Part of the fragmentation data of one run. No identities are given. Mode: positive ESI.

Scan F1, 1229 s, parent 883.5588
88.9374 ... 1; 361.2170 ... 3;
499.3737 ... 2; 543.7797 ... 1;
547.0876 ... 2; 566.9039 ... 2;
599.7144 ... 1; 662.0884 ... 2;
729.5164 ... 1; 741.4567 ... 1;
747.7512 ... 2; 749.1210 ... 1;
849.5062 ... 2; 883.5571 ... 100

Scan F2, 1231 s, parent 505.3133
64.0145 ... 4; 87.0446 ... 3;
89.0588 ... 6; 90.9768 ... 4;
101.0956 ... 2; 111.0032 ... 3;
133.0858 ... 3; 180.1060 ... 5;
210.1257 ... 2; 317.1729 ... 2;
461.7561 ... 2; 485.2749 ... 4;
498.9716 ... 4; 505.3144 ... 100

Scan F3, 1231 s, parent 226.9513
63.0860 ... 10; 69.0831 ... 11;
70.0754 ... 29; 72.0809 ... 45;
72.1054 ... 6; 89.0397 ... 32;
90.9758 ... 100; 91.0761 ... 6;
98.9593 ... 14; 99.9683 ... 20;
122.0713 ... 5; 127.0716 ... 8;
165.1012 ... 27; 184.9067 ... 16

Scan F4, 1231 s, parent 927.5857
140.1706 ... 3; 163.0732 ... 3;
300.2406 ... 3; 529.3445 ... 3;
580.7841 ... 3; 610.0950 ... 2;
666.8334 ... 5; 675.5282 ... 7;
734.5709 ... 3; 756.1834 ... 3;
794.3589 ... 3; 859.5909 ... 8;
890.9603 ... 8; 927.5861 ... 100

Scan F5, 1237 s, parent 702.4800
89.0612 ... 26; 177.1093 ... 15;
184.0718 ... 35; 195.1084 ... 19;
227.1989 ... 100; 239.1440 ... 14;
362.9225 ... 18; 652.0649 ... 23;
680.7399 ... 13; 681.0703 ... 23;
681.7593 ... 18; 685.4182 ... 13;
686.0669 ... 13; 688.4274 ... 12

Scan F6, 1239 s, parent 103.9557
60.0796 ... 100; 60.1105 ... 8;
79.0553 ... 98; 79.1035 ... 12

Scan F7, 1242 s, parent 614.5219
67.0149 ... 2; 87.0424 ... 2;
89.0593 ... 3; 117.0901 ... 2;
147.0999 ... 2; 188.1155 ... 2;
199.0934 ... 2; 245.9609 ... 2;
590.7471 ... 2; 592.6929 ... 3;
593.0306 ... 2; 597.1087 ... 3;
600.8657 ... 2; 614.5217 ... 100

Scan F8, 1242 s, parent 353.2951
71.0841 ... 27; 80.9474 ... 28;
82.9433 ... 38; 90.9764 ... 100;
91.0840 ... 14; 139.0356 ... 9;
196.9543 ... 48; 265.1944 ... 63;
265.8572 ... 28; 279.1218 ... 31;
285.8639 ... 28; 322.1678 ... 25;
324.2661 ... 12; 347.6736 ... 17

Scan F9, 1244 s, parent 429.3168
77.9663 ... 3; 89.0580 ... 3;
90.9754 ... 10; 134.0877 ... 2;
158.9624 ... 4; 162.9526 ... 3;
189.9131 ... 2; 226.9500 ... 14;
238.1129 ... 5; 261.0096 ... 2;
307.1043 ... 1; 312.2977 ... 2;
314.8914 ... 2; 429.3192 ... 100

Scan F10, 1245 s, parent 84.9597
62.2621 ... 100; 75.4763 ... 41

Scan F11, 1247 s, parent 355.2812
73.0274 ... 11; 75.8886 ... 6;
107.0684 ... 5; 111.0401 ... 9;
127.1106 ... 12; 163.1453 ... 7;
209.0754 ... 4; 218.1003 ... 1;
221.0752 ... 1; 230.8170 ... 4;
240.2298 ... 23; 260.9156 ... 10;
355.2834 ... 100

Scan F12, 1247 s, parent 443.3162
67.0134 ... 9; 80.9473 ... 9;
90.0607 ... 12; 90.9761 ... 26;
96.0541 ... 14; 135.0423 ... 10;
161.1315 ... 20; 179.1066 ... 17;
184.8847 ... 9; 329.2365 ... 12;
356.8223 ... 11; 359.7729 ... 13;
361.3140 ... 9; 443.3210 ... 100

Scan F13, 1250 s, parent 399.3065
84.0882 ... 11; 90.9775 ... 11;
129.9855 ... 18; 131.0848 ... 12;
142.0842 ... 15; 251.1537 ... 20;
264.8264 ... 19; 283.3056 ... 7;
291.9190 ... 17; 296.2883 ... 8;
326.2372 ... 7; 333.1199 ... 16;
341.2045 ... 8; 399.3061 ... 100

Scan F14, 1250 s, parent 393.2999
80.9488 ... 42; 89.0566 ... 59;
115.0775 ... 46; 120.9865 ... 30;
126.0507 ... 39; 127.1472 ... 26;
137.0935 ... 30; 167.0659 ... 46;
181.0445 ... 33; 200.8605 ... 55;
222.9538 ... 20; 239.1228 ... 50;
336.3120 ... 65; 393.2987 ... 100

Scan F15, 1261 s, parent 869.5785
222.1158 ... 1; 279.1535 ... 1;
463.8983 ... 2; 540.2882 ... 2;
542.2565 ... 4; 623.2983 ... 2;
630.3745 ... 2; 781.3231 ... 3;
825.9879 ... 2; 832.0805 ... 1;
846.5106 ... 2; 847.5250 ... 1;
848.1998 ... 3; 869.5768 ... 100

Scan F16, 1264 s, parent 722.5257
60.0806 ... 100; 61.0837 ... 8;
89.0568 ... 2; 259.1523 ... 2;
296.1898 ... 3; 569.4211 ... 2;
609.9549 ... 2; 687.9044 ... 2;
694.9514 ... 3; 700.0995 ... 15;
700.4407 ... 7; 700.7639 ... 4;
701.1098 ... 4; 722.5165 ... 5

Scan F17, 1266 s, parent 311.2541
71.0832 ... 21; 82.9439 ... 7;
91.0524 ... 33; 102.0606 ... 18;
123.0390 ... 23; 123.1141 ... 24;
124.9635 ... 7; 133.0626 ... 14;
146.9101 ... 44; 147.1636 ... 5;
150.0690 ... 24; 191.1029 ... 10;
193.1574 ... 31; 311.2555 ... 100

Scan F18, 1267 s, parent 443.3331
67.0148 ... 3; 84.0886 ... 3;
89.0601 ... 4; 117.0897 ... 5;
131.0670 ... 3; 133.0850 ... 3;
146.9113 ... 2; 158.9640 ... 4;
199.1479 ... 3; 221.9363 ... 3;
255.1373 ... 2; 260.8886 ... 2;
438.2524 ... 3; 443.3329 ... 100

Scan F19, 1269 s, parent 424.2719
71.0486 ... 26; 81.0321 ... 59;
90.9766 ... 24; 99.1151 ... 18;
113.0555 ... 35; 158.9678 ... 31;
220.9331 ... 48; 227.1251 ... 25;
323.7698 ... 37; 353.2687 ... 17;
359.7202 ... 23; 365.1534 ... 37;
409.2726 ... 42; 424.2734 ... 100

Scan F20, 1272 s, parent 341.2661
80.9489 ... 9; 81.0716 ... 49;
81.0872 ... 8; 81.1042 ... 4;
145.8853 ... 3; 147.1150 ... 46;
147.9769 ... 30; 211.1081 ... 34;
240.2471 ... 4; 266.3272 ... 4;
282.2726 ... 24; 300.9147 ... 11;
341.2639 ... 100

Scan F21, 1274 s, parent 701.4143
67.0152 ... 12; 89.0590 ... 41;
162.1189 ... 7; 177.1122 ... 15;
199.0939 ... 7; 267.1634 ... 6;
273.1683 ... 7; 476.5251 ... 8;
651.8990 ... 10; 653.3486 ... 6;
680.4187 ... 9; 684.8981 ... 10;
687.9099 ... 8; 701.4077 ... 100

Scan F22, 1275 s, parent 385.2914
90.9743 ... 44; 143.0858 ... 25;
180.9541 ... 7; 183.0327 ... 45;
184.8899 ... 18; 191.0623 ... 16;
195.0332 ... 25; 206.9532 ... 8;
263.9932 ... 8; 268.2618 ... 20;
285.8246 ... 37; 289.1746 ... 56;
315.1050 ... 7; 385.2939 ... 100

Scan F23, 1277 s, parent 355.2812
60.0431 ... 9; 62.9816 ... 7;
68.0565 ... 9; 71.0480 ... 10;
89.0569 ... 9; 116.0532 ... 7;
116.0690 ... 16; 199.1307 ... 3;
220.9363 ... 7; 269.8250 ... 3;
287.1948 ... 5; 323.1809 ... 8;
351.3722 ... 3; 355.2818 ... 100

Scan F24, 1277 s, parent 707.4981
145.1189 ... 10; 522.0396 ... 10;
616.0335 ... 9; 659.0588 ... 8;
663.4489 ... 11; 664.4512 ... 10;
665.4518 ... 10; 666.4577 ... 9;
685.0875 ... 10; 685.4270 ... 12;
685.7501 ... 8; 690.9180 ... 10;
691.4244 ... 17; 707.4875 ... 100

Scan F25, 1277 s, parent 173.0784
116.0399 ... 8; 134.8903 ... 5;
146.0850 ... 100; 146.1374 ... 3

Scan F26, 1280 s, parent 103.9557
60.0820 ... 100; 78.0323 ... 8

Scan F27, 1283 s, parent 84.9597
65.3779 ... 60; 73.3313 ... 100

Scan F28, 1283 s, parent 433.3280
83.0097 ... 12; 90.9744 ... 23;
179.1031 ... 33; 217.0807 ... 8;
220.9315 ... 8; 261.0421 ... 12;
292.1104 ... 18; 310.2777 ... 17;
314.7906 ... 10; 356.3014 ... 16;
369.2658 ... 9; 378.2600 ... 15;
395.2736 ... 7; 433.3280 ... 100

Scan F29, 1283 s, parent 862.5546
99.0429 ... 7; 467.2584 ... 4;
655.5624 ... 4; 726.1307 ... 6;
735.4877 ... 6; 767.1234 ... 4;
812.5070 ... 5; 828.3670 ... 7;
841.5237 ... 27; 841.8517 ... 11;
842.1965 ... 11; 846.5088 ... 7;
847.5142 ... 4; 862.5525 ... 100

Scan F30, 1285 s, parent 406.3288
60.0788 ... 74; 90.9757 ... 100;
94.0250 ... 75; 137.0810 ... 41;
175.0325 ... 73; 266.1737 ... 33;
270.8613 ... 43; 327.2996 ... 41;
347.2137 ... 37; 360.1865 ... 52;
360.3197 ... 75; 361.3276 ... 40;
377.1864 ... 29; 406.3274 ... 51

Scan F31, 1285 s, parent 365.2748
73.0641 ... 54; 81.0689 ... 32;
101.0579 ... 53; 123.0418 ... 43;
154.0155 ... 25; 184.8867 ... 51;
208.9510 ... 74; 244.1001 ... 36;
262.2051 ... 29; 321.1986 ... 29;
322.3089 ... 30; 335.2254 ... 20;
350.2076 ... 32; 365.2694 ... 100

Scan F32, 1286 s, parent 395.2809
64.9768 ... 56; 74.0949 ... 54;
82.9436 ... 56; 129.9849 ... 70;
181.1589 ... 26; 183.2240 ... 9;
194.9326 ... 43; 203.1414 ... 48;
203.2225 ... 10; 240.2171 ... 23;
285.7929 ... 74; 316.2030 ... 27;
364.2457 ... 44; 395.2820 ... 100

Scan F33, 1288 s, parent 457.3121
60.0795 ... 60; 71.0859 ... 100;
90.9775 ... 49; 127.0347 ... 52;
129.9850 ... 80; 133.0848 ... 44;
165.0885 ... 46; 177.1146 ... 41;
194.9611 ... 24; 201.1614 ... 74;
232.0905 ... 39; 299.1938 ... 32;
401.2628 ... 39; 425.1659 ... 57

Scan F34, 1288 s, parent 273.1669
72.9498 ... 2; 80.9478 ... 54;
84.9592 ... 52; 134.0621 ... 25;
176.1731 ... 15; 193.0841 ... 39;
193.1429 ... 3; 227.1747 ... 15;
238.7920 ... 18; 244.0942 ... 16;
250.1438 ... 6; 273.1680 ... 100

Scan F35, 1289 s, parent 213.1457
72.0436 ... 95; 104.0687 ... 73;
116.1404 ... 100; 148.8523 ... 8;
151.0655 ... 13; 165.0924 ... 53;
184.8960 ... 8

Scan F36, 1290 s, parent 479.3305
80.9448 ... 9; 82.9430 ... 4;
89.0591 ... 11; 92.9810 ... 5;
101.0609 ... 8; 117.0900 ... 6;
139.0168 ... 7; 220.9317 ... 4;
222.0340 ... 4; 263.1993 ... 4;
363.7851 ... 4; 441.2974 ... 9;
443.2775 ... 5; 479.3326 ... 100

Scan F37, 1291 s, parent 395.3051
64.9769 ... 37; 81.0674 ... 52;
90.9780 ... 52; 95.0564 ... 13;
98.1032 ... 13; 176.9193 ... 13;
217.9513 ... 17; 227.0846 ... 12;
268.8147 ... 47; 285.1176 ... 27;
292.1891 ... 33; 317.9495 ... 100;
323.1815 ... 48; 343.1912 ... 18

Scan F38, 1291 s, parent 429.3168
73.0492 ... 11; 83.0878 ... 23;
90.9768 ... 100; 158.9637 ... 32;
158.9778 ... 13; 159.9502 ... 4;
221.1105 ... 4; 226.9490 ... 41;
282.2769 ... 9; 310.2073 ... 32;
331.1842 ... 4; 391.2069 ... 6;
399.4861 ... 4; 429.3163 ... 56

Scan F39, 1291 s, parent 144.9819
60.9371 ... 66; 61.9271 ... 16;
62.9280 ... 58; 64.9264 ... 47;
64.9769 ... 21; 100.9578 ... 31;
100.9735 ... 9; 103.9559 ... 100;
104.1333 ... 10; 107.0607 ... 26;
120.0797 ... 81; 130.0634 ... 57;
131.0605 ... 87; 131.1121 ... 7

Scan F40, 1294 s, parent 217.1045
63.0888 ... 4; 76.0208 ... 23;
80.9473 ... 100; 88.0777 ... 36;
120.0891 ... 5; 129.9475 ... 4;
184.2029 ... 11; 200.1960 ... 32;
206.9532 ... 2; 217.1052 ... 84

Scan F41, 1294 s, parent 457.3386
87.0432 ... 72; 90.9748 ... 26;
120.9632 ... 33; 196.8642 ... 22;
217.0752 ... 31; 226.9445 ... 39;
232.1024 ... 43; 253.1538 ... 28;
254.9003 ... 25; 261.1443 ... 36;
318.9016 ... 28; 372.1300 ... 30;
382.8571 ... 22; 435.9428 ... 100

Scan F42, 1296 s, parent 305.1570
69.0687 ... 4; 80.9468 ... 7;
82.9453 ... 3; 82.9640 ... 1;
165.0852 ... 4; 212.2320 ... 2;
232.8080 ... 1; 246.1286 ... 9;
246.2196 ... 1; 261.1298 ... 4;
305.1576 ... 100

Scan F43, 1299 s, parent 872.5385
60.0519 ... 3; 226.9518 ... 3;
621.4819 ... 8; 745.4785 ... 9;
746.4859 ... 5; 804.5496 ... 100;
805.4556 ... 4; 805.5533 ... 66;
806.5573 ... 11; 806.7551 ... 4;
846.1984 ... 3; 851.2055 ... 9;
852.5070 ... 4; 872.5385 ... 33

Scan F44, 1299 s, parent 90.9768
71.1984 ... 72; 72.4960 ... 100;
81.9475 ... 95

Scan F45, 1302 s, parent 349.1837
86.0947 ... 12; 86.1134 ... 2;
90.9758 ... 13; 109.0237 ... 6;
213.0079 ... 8; 232.1616 ... 1;
268.9270 ... 3; 268.9452 ... 1;
269.1734 ... 1; 270.2247 ... 1;
302.2545 ... 5; 308.1912 ... 10;
335.0043 ... 3; 349.1808 ... 100

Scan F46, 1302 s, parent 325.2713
71.0851 ... 38; 80.9463 ... 70;
86.0946 ... 100; 102.0893 ... 39;
163.8444 ... 19; 167.1423 ... 18;
172.0942 ... 57; 184.8884 ... 32;
186.2185 ... 47; 222.9567 ... 10;
233.1553 ... 10; 269.1282 ... 18;
295.1270 ... 23; 325.2681 ... 76

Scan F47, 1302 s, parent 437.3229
85.0645 ... 22; 90.9776 ... 24;
121.1043 ... 26; 157.8726 ... 18;
165.0258 ... 13; 220.9312 ... 20;
239.1756 ... 16; 273.7889 ... 13;
307.2187 ... 20; 358.3072 ... 39;
376.3236 ... 15; 404.3095 ... 29;
404.7534 ... 11; 437.3237 ... 100

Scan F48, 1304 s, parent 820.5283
87.0790 ... 7; 101.0590 ... 12;
172.0827 ... 8; 185.0747 ... 6;
203.1640 ... 8; 252.1611 ... 11;
365.2382 ... 9; 621.4121 ... 8;
754.5359 ... 19; 761.4461 ... 16;
769.7191 ... 7; 773.4892 ... 8;
789.5002 ... 8; 820.5267 ... 100

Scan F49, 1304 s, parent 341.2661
72.0427 ... 75; 82.9424 ... 42;
89.0585 ... 44; 90.9767 ... 100;
175.1093 ... 18; 198.0505 ... 22;
233.1530 ... 36; 240.9041 ... 8;
241.2354 ... 34; 255.8178 ... 33;
282.3548 ... 7; 311.2127 ... 11;
322.8722 ... 7; 341.2616 ... 73

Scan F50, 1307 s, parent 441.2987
90.9775 ... 9; 91.0000 ... 1;
98.9117 ... 1; 123.0769 ... 4;
171.0057 ... 3; 216.1432 ... 2;
233.9673 ... 1; 310.3111 ... 1;
360.3118 ... 5; 397.2195 ... 7;
425.2965 ... 3; 438.2676 ... 1;
438.3608 ... 1; 441.2976 ... 100

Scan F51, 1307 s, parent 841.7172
89.0595 ... 23; 117.0904 ... 27;
182.1888 ... 16; 195.1688 ... 17;
207.1316 ... 26; 252.1631 ... 17;
670.7612 ... 17; 680.6652 ... 27;
709.4305 ... 14; 715.4220 ... 15;
821.5206 ... 48; 821.8503 ... 65;
822.1822 ... 18; 841.7218 ... 100

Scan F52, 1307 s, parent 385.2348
110.1049 ... 55; 170.1515 ... 43;
184.8872 ... 100; 212.2005 ... 16;
219.1336 ... 25; 254.2456 ... 21;
271.9030 ... 29; 280.9224 ... 15;
287.1266 ... 20; 295.1933 ... 45;
298.3064 ... 41; 339.3458 ... 32;
357.2005 ... 19; 385.2333 ... 33

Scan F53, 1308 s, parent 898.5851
89.0587 ... 9; 307.1799 ... 6;
525.8491 ... 6; 569.2890 ... 5;
702.5070 ... 5; 716.9038 ... 10;
831.5696 ... 5; 832.5833 ... 12;
833.5812 ... 16; 876.8713 ... 6;
878.2125 ... 6; 880.2103 ... 6;
890.9666 ... 9; 898.5858 ... 100

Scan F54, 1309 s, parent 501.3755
60.0527 ... 3; 67.0149 ... 8;
80.9466 ... 3; 89.0587 ... 8;
133.0850 ... 7; 145.1212 ... 3;
409.2480 ... 3; 423.2672 ... 3;
471.3351 ... 3; 501.3733 ... 100

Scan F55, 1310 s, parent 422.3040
80.9464 ... 28; 90.9753 ... 57;
96.9920 ... 43; 133.0836 ... 32;
223.0926 ... 28; 255.2285 ... 47;
321.2409 ... 43; 329.2118 ... 35;
355.1494 ... 88; 356.1541 ... 66;
371.2234 ... 43; 391.2221 ... 49;
391.2538 ... 60; 422.3092 ... 100

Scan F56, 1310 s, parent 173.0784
84.9612 ... 91; 118.0637 ... 100;
118.1114 ... 7; 146.0813 ... 34

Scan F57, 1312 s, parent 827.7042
89.0589 ... 18; 145.9602 ... 14;
149.0536 ... 12; 195.0984 ... 18;
274.1692 ... 15; 500.1450 ... 13;
777.1302 ... 13; 785.1611 ... 11;
806.8502 ... 15; 807.1765 ... 23;
807.5114 ... 62; 807.8366 ... 15;
814.7577 ... 13; 827.7055 ... 100

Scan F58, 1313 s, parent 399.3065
82.9436 ... 37; 95.0841 ... 59;
103.0751 ... 50; 111.1161 ... 35;
146.9094 ... 10; 146.9701 ... 36;
239.1253 ... 21; 253.1439 ... 42;
283.2594 ... 35; 286.9416 ... 23;
315.1856 ... 57; 327.2165 ... 37;
367.2759 ... 25; 399.3053 ... 100

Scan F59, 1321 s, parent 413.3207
80.9475 ... 27; 82.9436 ... 8;
101.0573 ... 4; 127.1105 ... 4;
133.1001 ... 9; 157.0841 ... 8;
171.0019 ... 12; 171.1004 ... 12;
184.9782 ... 7; 220.9351 ... 10;
300.8631 ... 6; 301.1410 ... 26;
343.1976 ... 5; 413.3226 ... 100

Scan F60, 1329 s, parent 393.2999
89.9392 ... 9; 98.9738 ... 48;
126.0492 ... 17; 139.0043 ... 21;
170.9920 ... 24; 280.2474 ... 19;
289.1731 ... 14; 291.2420 ... 12;
309.2751 ... 15; 313.1571 ... 16;
327.2245 ... 37; 361.1983 ... 10;
363.2117 ... 18; 393.2970 ... 100

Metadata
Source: Homo sapiens
MS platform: 6540 Q-TOF LC/MS
This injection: material: MAIT cells (CD161+ TCR Va7.2+), intracellular extract; time: 16 h; treatment: anti-CD3/CD28 antibodies
Data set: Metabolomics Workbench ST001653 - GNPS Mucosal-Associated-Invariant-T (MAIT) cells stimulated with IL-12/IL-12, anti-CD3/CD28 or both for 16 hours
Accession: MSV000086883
